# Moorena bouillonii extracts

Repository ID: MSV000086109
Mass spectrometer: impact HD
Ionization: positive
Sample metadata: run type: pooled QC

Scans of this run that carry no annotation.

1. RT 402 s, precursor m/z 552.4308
MAIN PEAKS (over 10%)	105.040 119.058 145.077 159.095 177.143 197.115 205.140 472.366 549.519 550.369 550.519 550.628
OTHER PEAKS (up to 10%)	187.127 209.115

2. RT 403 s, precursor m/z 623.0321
MAIN PEAKS (over 10%)	393.964 455.983 475.990 477.986 540.004 558.015 623.031
OTHER PEAKS (up to 10%)	289.931 331.944 351.952 353.946 413.971 415.967 541.005

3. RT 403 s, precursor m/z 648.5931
MAIN PEAKS (over 10%)	226.201 268.250 269.254 546.559
OTHER PEAKS (up to 10%)	111.089 156.116 184.151 198.167 212.184 219.194 504.513 547.562

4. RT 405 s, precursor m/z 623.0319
MAIN PEAKS (over 10%)	393.964 455.983 475.989 477.985 540.004 558.014 623.032
OTHER PEAKS (up to 10%)	289.931 331.944 351.951 413.972 415.966 457.979 541.006

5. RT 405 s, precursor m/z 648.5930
MAIN PEAKS (over 10%)	226.201 268.250 269.254 546.559
OTHER PEAKS (up to 10%)	142.099 184.151 198.166 212.184 547.563

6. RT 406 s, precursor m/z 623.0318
MAIN PEAKS (over 10%)	393.963 413.973 415.967 455.983 475.991 477.986 540.004 541.007 558.016 623.032
OTHER PEAKS (up to 10%)	289.932 331.945 351.952 457.979

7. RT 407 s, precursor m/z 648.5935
MAIN PEAKS (over 10%)	268.250 269.255 546.559
OTHER PEAKS (up to 10%)	142.098 184.150 198.167 212.184 226.200 547.564

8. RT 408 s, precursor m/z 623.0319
MAIN PEAKS (over 10%)	393.964 413.972 415.967 455.983 475.991 477.986 540.004 558.015 623.032
OTHER PEAKS (up to 10%)	289.931 331.944 351.952 457.980 541.007

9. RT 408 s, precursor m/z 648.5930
MAIN PEAKS (over 10%)	268.251 269.254 546.560
OTHER PEAKS (up to 10%)	111.090 184.150 198.166 212.184 226.201 547.562

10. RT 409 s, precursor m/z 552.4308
MAIN PEAKS (over 10%)	105.042 119.060 121.074 157.078 205.142 336.234 349.244 459.357 472.363 473.370 549.523 550.521 550.629
OTHER PEAKS (up to 10%)	187.133

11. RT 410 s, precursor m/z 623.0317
MAIN PEAKS (over 10%)	393.964 413.971 415.966 455.983 475.991 477.986 540.004 558.015 623.033
OTHER PEAKS (up to 10%)	289.931 331.945 351.951 457.980 541.008

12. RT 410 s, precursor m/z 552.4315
MAIN PEAKS (over 10%)	105.042 121.074 157.079 205.140 472.364 549.522 550.523 550.627
OTHER PEAKS (up to 10%)	119.059 133.077 169.079 309.206 336.232 459.361

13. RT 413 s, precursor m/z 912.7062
MAIN PEAKS (over 10%)	912.706
OTHER PEAKS (up to 10%)	224.149 262.128 263.131 366.181 376.203 479.270 503.306 504.310 558.445 616.394 617.397 672.519 799.622

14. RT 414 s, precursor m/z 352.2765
MAIN PEAKS (over 10%)	98.031 116.044 123.091 293.123
OTHER PEAKS (up to 10%)	95.055 107.057 111.090 117.046 177.146 181.064 223.079 237.205 310.337 352.276

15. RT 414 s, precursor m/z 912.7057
MAIN PEAKS (over 10%)	912.706
OTHER PEAKS (up to 10%)	224.148 262.128 263.130 366.182 376.203 479.270 503.306 504.309 558.448 616.393 617.397 672.518 799.620

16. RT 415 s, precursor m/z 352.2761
MAIN PEAKS (over 10%)	98.030 116.043 163.126
OTHER PEAKS (up to 10%)	83.054 109.072 111.088 121.075 135.093 140.081 149.110 219.192 293.126 350.188 350.273

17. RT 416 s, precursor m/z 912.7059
MAIN PEAKS (over 10%)	912.705
OTHER PEAKS (up to 10%)	224.148 262.128 263.132 366.181 376.202 479.271 503.307 504.309 558.447 616.394 617.396 672.518 799.620

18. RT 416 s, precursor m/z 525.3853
MAIN PEAKS (over 10%)	525.386
OTHER PEAKS (up to 10%)	104.025 105.042 116.026 151.034 249.129 260.115 287.238 288.239 413.259 456.344 507.379 522.597 523.597

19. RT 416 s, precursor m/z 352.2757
MAIN PEAKS (over 10%)	83.055 98.030 116.043
OTHER PEAKS (up to 10%)	95.056 99.032 117.047 123.014 123.091 238.206 291.113

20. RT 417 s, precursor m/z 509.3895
MAIN PEAKS (over 10%)	324.168 365.207 436.298 437.301 438.301
OTHER PEAKS (up to 10%)	116.026 325.172 366.213 509.386

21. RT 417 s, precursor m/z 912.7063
MAIN PEAKS (over 10%)	912.706
OTHER PEAKS (up to 10%)	224.147 262.128 263.132 366.180 376.202 479.269 503.307 504.309 558.449 616.393 617.397 672.519 799.620

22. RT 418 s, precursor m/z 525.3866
MAIN PEAKS (over 10%)	525.385
OTHER PEAKS (up to 10%)	104.025 116.026 151.035 207.080 249.127 260.116 287.241 288.237 322.243 413.254 421.319 507.385 522.595

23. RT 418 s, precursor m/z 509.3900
MAIN PEAKS (over 10%)	324.168 365.210 436.298 437.302 509.388
OTHER PEAKS (up to 10%)	116.025 325.171 438.298

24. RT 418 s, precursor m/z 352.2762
MAIN PEAKS (over 10%)	98.030 116.043 117.046 293.128
OTHER PEAKS (up to 10%)	83.055 99.034 107.054 109.073 135.091 149.111 158.096 163.127 235.075 350.275

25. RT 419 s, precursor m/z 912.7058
MAIN PEAKS (over 10%)	912.705
OTHER PEAKS (up to 10%)	224.148 262.128 263.131 366.183 376.203 479.268 503.307 504.309 616.394 617.400 637.301 672.519 799.623

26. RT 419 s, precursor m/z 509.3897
MAIN PEAKS (over 10%)	116.026 324.168 365.209 436.299 437.301 509.389
OTHER PEAKS (up to 10%)	325.173 438.299

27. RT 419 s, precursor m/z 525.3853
MAIN PEAKS (over 10%)	525.385
OTHER PEAKS (up to 10%)	104.024 116.025 151.035 190.884 207.078 249.129 260.116 287.238 322.242 413.255 456.340 522.595 523.599

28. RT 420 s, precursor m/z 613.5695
MAIN PEAKS (over 10%)	123.090 135.092 149.110 255.220 571.312 572.318 573.313 574.311 613.566
OTHER PEAKS (up to 10%)	109.074 163.127 189.146 283.248 610.542

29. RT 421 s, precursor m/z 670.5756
MAIN PEAKS (over 10%)	374.260 375.263 670.575
OTHER PEAKS (up to 10%)	120.016 283.251 311.284 414.368 432.378 634.478 635.481 668.568

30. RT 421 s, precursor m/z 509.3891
MAIN PEAKS (over 10%)	116.026 324.168 436.299 437.301 509.389
OTHER PEAKS (up to 10%)	87.991 325.170 438.300

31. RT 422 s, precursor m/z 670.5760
MAIN PEAKS (over 10%)	374.259 375.262 670.575
OTHER PEAKS (up to 10%)	120.015 283.252 311.283 414.368 432.377 634.480 636.480 650.554 667.595 668.566 668.614

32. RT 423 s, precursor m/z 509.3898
MAIN PEAKS (over 10%)	116.026 324.168 436.298 437.302 509.391
OTHER PEAKS (up to 10%)	87.990 253.079 325.173 438.298

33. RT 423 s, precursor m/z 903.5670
MAIN PEAKS (over 10%)	503.243 537.245 538.255 539.260 565.243 566.247 581.271 607.255 625.265 626.269 885.557 886.561 903.566
OTHER PEAKS (up to 10%)	624.256

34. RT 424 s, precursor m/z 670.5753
MAIN PEAKS (over 10%)	374.259 375.264 668.564 670.575
OTHER PEAKS (up to 10%)	283.252 311.285 414.369 415.370 432.379 634.477 635.482 636.473 650.548 667.588

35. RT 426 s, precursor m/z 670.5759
MAIN PEAKS (over 10%)	283.250 311.283 374.259 375.262 414.369 634.476 668.566 670.574
OTHER PEAKS (up to 10%)	432.376 635.483 636.480 650.553 667.593 668.618

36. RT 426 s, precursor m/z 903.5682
MAIN PEAKS (over 10%)	503.241 537.248 538.254 539.258 565.244 566.248 581.274 607.252 625.265 626.269 885.558 886.559 887.563 903.566

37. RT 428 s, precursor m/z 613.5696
MAIN PEAKS (over 10%)	95.056 107.057 109.073 121.075 123.090 135.092 149.108 161.109 163.126 177.145 217.177 255.217 283.251 613.569

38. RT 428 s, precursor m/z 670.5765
MAIN PEAKS (over 10%)	283.251 311.284 374.259 375.263 414.368 432.380 634.478 635.484 650.551 668.565 670.574
OTHER PEAKS (up to 10%)	415.368 433.381 636.473

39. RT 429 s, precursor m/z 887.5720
MAIN PEAKS (over 10%)	224.148 531.236 591.260 592.263 593.266 608.262 609.271 610.273 869.561 887.570
OTHER PEAKS (up to 10%)	532.241 549.248 559.237 870.563

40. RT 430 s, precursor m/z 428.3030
MAIN PEAKS (over 10%)	428.303
OTHER PEAKS (up to 10%)	95.053 134.071 135.077 168.037 170.034 316.170 333.063 356.208 357.213 358.205 359.215 425.286 426.319

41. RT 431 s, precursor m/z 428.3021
MAIN PEAKS (over 10%)	428.303
OTHER PEAKS (up to 10%)	134.072 165.070 168.037 169.039 170.034 181.066 209.064 237.097 316.178 356.206 357.211 358.216 359.218

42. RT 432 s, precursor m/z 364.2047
MAIN PEAKS (over 10%)	167.972 168.975 364.205
OTHER PEAKS (up to 10%)	169.969 184.112

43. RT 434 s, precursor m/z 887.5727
MAIN PEAKS (over 10%)	224.148 531.238 591.260 592.263 608.263 609.270 610.274 887.573
OTHER PEAKS (up to 10%)	549.248 559.234 593.267 869.560 870.565

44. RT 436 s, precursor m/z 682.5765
MAIN PEAKS (over 10%)	386.259 646.479 647.485 648.479 682.576
OTHER PEAKS (up to 10%)	311.284 387.266 610.505 649.473 650.486 679.610 680.604

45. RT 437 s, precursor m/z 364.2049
MAIN PEAKS (over 10%)	167.973 168.975 364.204
OTHER PEAKS (up to 10%)	169.970

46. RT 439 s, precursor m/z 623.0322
MAIN PEAKS (over 10%)	393.964 415.967 455.984 475.990 477.985 540.004 558.015 623.032
OTHER PEAKS (up to 10%)	289.931 331.944 351.951 413.971 457.980 541.008

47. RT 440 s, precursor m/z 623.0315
MAIN PEAKS (over 10%)	393.964 413.970 415.966 455.983 475.990 477.986 540.004 558.016 623.032
OTHER PEAKS (up to 10%)	289.932 331.944 351.952 457.979 541.008

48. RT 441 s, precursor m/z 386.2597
MAIN PEAKS (over 10%)	384.269 386.262
OTHER PEAKS (up to 10%)	105.042 123.014 159.097 183.042 237.095 255.106

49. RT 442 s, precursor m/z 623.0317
MAIN PEAKS (over 10%)	393.964 413.971 415.966 455.983 475.989 477.985 540.005 558.015 623.032
OTHER PEAKS (up to 10%)	289.931 331.945 351.950 457.980 541.006

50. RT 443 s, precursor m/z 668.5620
MAIN PEAKS (over 10%)	283.249 284.254 311.285 312.285 374.258 634.478 635.476 636.481 650.550 651.557 665.574 666.594 668.562
OTHER PEAKS (up to 10%)	372.244

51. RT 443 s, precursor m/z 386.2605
MAIN PEAKS (over 10%)	386.260
OTHER PEAKS (up to 10%)	123.016 137.035 195.083 255.107 384.257

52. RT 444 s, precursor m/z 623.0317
MAIN PEAKS (over 10%)	331.945 393.964 413.970 415.967 455.983 475.991 477.985 540.004 558.014 623.032
OTHER PEAKS (up to 10%)	289.932 351.953 457.980 541.006

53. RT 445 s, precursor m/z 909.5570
MAIN PEAKS (over 10%)	262.128 376.204 503.310 537.224 555.235 581.215 587.260 613.240 616.392 631.254 632.255 905.572 906.580 909.552

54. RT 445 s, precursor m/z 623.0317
MAIN PEAKS (over 10%)	331.944 393.964 413.972 415.966 455.984 475.990 477.986 540.004 558.016 623.032
OTHER PEAKS (up to 10%)	289.932 351.951 353.946 541.008

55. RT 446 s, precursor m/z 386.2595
MAIN PEAKS (over 10%)	386.260
OTHER PEAKS (up to 10%)	111.051 123.016 255.108 384.248

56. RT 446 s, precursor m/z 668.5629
MAIN PEAKS (over 10%)	191.051 283.252 311.283 312.285 374.259 634.481 635.484 636.482 650.550 651.555 666.601 668.562
OTHER PEAKS (up to 10%)	284.254 372.242

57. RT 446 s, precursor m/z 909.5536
MAIN PEAKS (over 10%)	262.128 376.203 537.226 538.229 555.235 587.263 613.243 616.392 626.268 627.275 631.254 632.255 905.576 909.553

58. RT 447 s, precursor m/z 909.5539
MAIN PEAKS (over 10%)	262.128 503.305 537.224 538.234 555.234 581.213 587.260 613.246 616.394 626.266 627.277 631.253 632.259 909.555

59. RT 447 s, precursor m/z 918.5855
MAIN PEAKS (over 10%)	551.263 552.269 553.273 637.273 639.282 640.285 914.712 915.573 916.585 918.586
OTHER PEAKS (up to 10%)	638.281 830.576 831.573 915.716

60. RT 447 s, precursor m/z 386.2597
MAIN PEAKS (over 10%)	386.261
OTHER PEAKS (up to 10%)	123.015 183.045 209.061 237.098 255.108 384.217 384.248

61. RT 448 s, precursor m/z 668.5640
MAIN PEAKS (over 10%)	283.251 311.284 374.260 634.478 635.482 636.477 650.551 651.553 666.592 668.564
OTHER PEAKS (up to 10%)	96.051 284.254 312.291 380.253

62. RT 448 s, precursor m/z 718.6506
MAIN PEAKS (over 10%)	680.442 681.454 682.436 716.418 716.638 718.651
OTHER PEAKS (up to 10%)	105.041 599.573 600.577 683.441 684.440 715.566 715.619 716.708

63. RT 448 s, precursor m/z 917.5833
MAIN PEAKS (over 10%)	551.265 552.269 553.272 637.270 637.297 639.282 640.283 913.706 914.714 915.578 917.586
OTHER PEAKS (up to 10%)	607.256 638.283 830.570

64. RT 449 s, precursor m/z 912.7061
MAIN PEAKS (over 10%)	537.229 551.264 552.270 555.238 631.254 632.254 637.293 639.284 909.556 910.557 912.707
OTHER PEAKS (up to 10%)	581.217 613.243 830.571

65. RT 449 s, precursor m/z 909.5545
MAIN PEAKS (over 10%)	537.225 538.234 539.256 555.236 581.218 613.243 616.392 627.268 631.252 632.258 905.568 906.578 909.556
OTHER PEAKS (up to 10%)	587.262

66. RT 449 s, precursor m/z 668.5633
MAIN PEAKS (over 10%)	173.040 283.251 311.283 312.287 634.478 635.477 636.474 650.553 651.555 666.587 668.563
OTHER PEAKS (up to 10%)	284.255 374.260 380.250

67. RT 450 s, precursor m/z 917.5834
MAIN PEAKS (over 10%)	551.264 552.269 553.271 637.296 639.282 640.285 915.576 917.584
OTHER PEAKS (up to 10%)	607.254 638.270 830.573 831.582 913.711 914.707

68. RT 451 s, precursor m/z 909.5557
MAIN PEAKS (over 10%)	537.226 555.234 581.216 613.244 627.274 631.253 632.256 905.571 909.555
OTHER PEAKS (up to 10%)	539.252 540.262 556.241 587.264 626.270

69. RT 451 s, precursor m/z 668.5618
MAIN PEAKS (over 10%)	283.253 311.284 312.287 634.479 635.481 650.549 651.552 666.595 668.562
OTHER PEAKS (up to 10%)	173.039 229.107 284.254 374.262 665.575

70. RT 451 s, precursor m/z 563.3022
MAIN PEAKS (over 10%)	563.300
OTHER PEAKS (up to 10%)	105.043 435.251 461.231 502.505 535.304 536.273 536.303 560.515 561.119 561.285 561.381 561.481 561.522

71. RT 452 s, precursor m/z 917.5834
MAIN PEAKS (over 10%)	551.264 552.269 553.272 639.281 640.286 830.571 915.576 917.582
OTHER PEAKS (up to 10%)	579.256 607.254 637.287 638.274 641.287 831.580

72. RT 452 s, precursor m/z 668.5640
MAIN PEAKS (over 10%)	191.051 283.251 311.283 634.482 650.552 651.554 666.599 668.560
OTHER PEAKS (up to 10%)	173.040 312.286 372.244 380.251 635.483 652.562

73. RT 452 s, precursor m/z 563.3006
MAIN PEAKS (over 10%)	535.268 560.518 561.517 563.300
OTHER PEAKS (up to 10%)	105.040 123.015 209.059 435.238 535.302 536.308 560.441 561.288 561.371 561.439

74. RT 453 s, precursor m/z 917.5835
MAIN PEAKS (over 10%)	551.263 552.269 553.274 639.281 640.286 915.588 917.584
OTHER PEAKS (up to 10%)	607.254 637.296 638.277 641.290 830.575 831.583

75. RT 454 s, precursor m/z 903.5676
MAIN PEAKS (over 10%)	503.244 537.248 538.254 539.260 565.245 566.247 581.277 607.255 625.266 626.268 885.557 886.559 903.568
OTHER PEAKS (up to 10%)	627.272

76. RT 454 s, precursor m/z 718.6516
MAIN PEAKS (over 10%)	680.442 681.444 682.438 716.419 716.641 716.709 718.651
OTHER PEAKS (up to 10%)	599.575 601.529 644.470 676.606 683.444 684.439 715.595

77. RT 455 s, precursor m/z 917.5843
MAIN PEAKS (over 10%)	551.264 552.269 553.273 639.282 640.285 917.583
OTHER PEAKS (up to 10%)	607.255 637.296 638.275 641.291 830.574 831.582 915.583

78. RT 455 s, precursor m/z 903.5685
MAIN PEAKS (over 10%)	503.242 537.246 538.256 539.259 565.244 581.275 607.254 625.266 626.270 885.556 886.556 903.568
OTHER PEAKS (up to 10%)	566.249 624.256

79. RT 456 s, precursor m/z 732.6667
MAIN PEAKS (over 10%)	730.644 732.667
OTHER PEAKS (up to 10%)	123.016 305.122 569.381 613.591 614.588 615.536 695.457 729.636 730.337 730.436 730.579 730.716

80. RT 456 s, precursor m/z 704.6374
MAIN PEAKS (over 10%)	702.621 704.633
OTHER PEAKS (up to 10%)	255.110 355.064 585.556 645.367 646.368 662.581 663.588 668.436 670.433 701.565 701.647 702.696

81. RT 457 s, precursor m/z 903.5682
MAIN PEAKS (over 10%)	503.242 537.246 538.255 539.257 565.242 566.248 581.273 607.256 624.256 625.266 626.269 885.554 886.560 903.566

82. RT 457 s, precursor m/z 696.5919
MAIN PEAKS (over 10%)	311.284 400.275 693.635 696.592
OTHER PEAKS (up to 10%)	312.286 401.275 660.491 662.500 664.523 693.432 693.591 694.560 694.609 694.720

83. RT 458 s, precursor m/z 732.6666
MAIN PEAKS (over 10%)	730.651 732.667
OTHER PEAKS (up to 10%)	349.188 573.488 613.585 614.585 615.537 615.596 696.473 729.583 729.633 730.430 730.530 730.728

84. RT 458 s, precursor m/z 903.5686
MAIN PEAKS (over 10%)	503.241 537.248 538.254 539.260 565.245 566.249 581.276 607.254 625.266 626.268 885.554 886.560 903.568
OTHER PEAKS (up to 10%)	624.259

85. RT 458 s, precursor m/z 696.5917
MAIN PEAKS (over 10%)	311.285 400.276 696.592
OTHER PEAKS (up to 10%)	255.109 281.125 401.281 655.529 656.537 660.491 662.503 693.448 693.635 694.612 694.727

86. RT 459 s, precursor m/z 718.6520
MAIN PEAKS (over 10%)	716.638 718.651
OTHER PEAKS (up to 10%)	239.109 349.191 599.579 600.578 680.442 682.448 715.551 715.605 715.664 716.422 716.572 716.699

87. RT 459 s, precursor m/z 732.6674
MAIN PEAKS (over 10%)	730.651 732.668
OTHER PEAKS (up to 10%)	137.030 571.544 613.591 614.586 615.530 694.465 729.569 729.629 730.326 730.431 730.490 730.721

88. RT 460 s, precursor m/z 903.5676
MAIN PEAKS (over 10%)	503.241 537.246 538.255 539.259 565.244 566.248 581.276 607.256 624.258 625.266 626.269 885.556 886.559 903.567

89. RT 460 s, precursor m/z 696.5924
MAIN PEAKS (over 10%)	400.275 696.592
OTHER PEAKS (up to 10%)	105.042 193.062 269.118 311.284 312.284 401.280 660.491 661.497 662.493 693.632 694.627 694.727

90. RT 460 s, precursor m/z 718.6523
MAIN PEAKS (over 10%)	716.631 718.650
OTHER PEAKS (up to 10%)	329.144 599.570 600.572 601.517 676.609 680.445 681.447 682.440 684.444 715.553 715.618 716.419

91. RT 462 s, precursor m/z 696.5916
MAIN PEAKS (over 10%)	400.277 696.592
OTHER PEAKS (up to 10%)	311.284 312.293 401.277 660.489 662.504 692.636 693.372 693.597 693.639 694.448 694.570 694.628
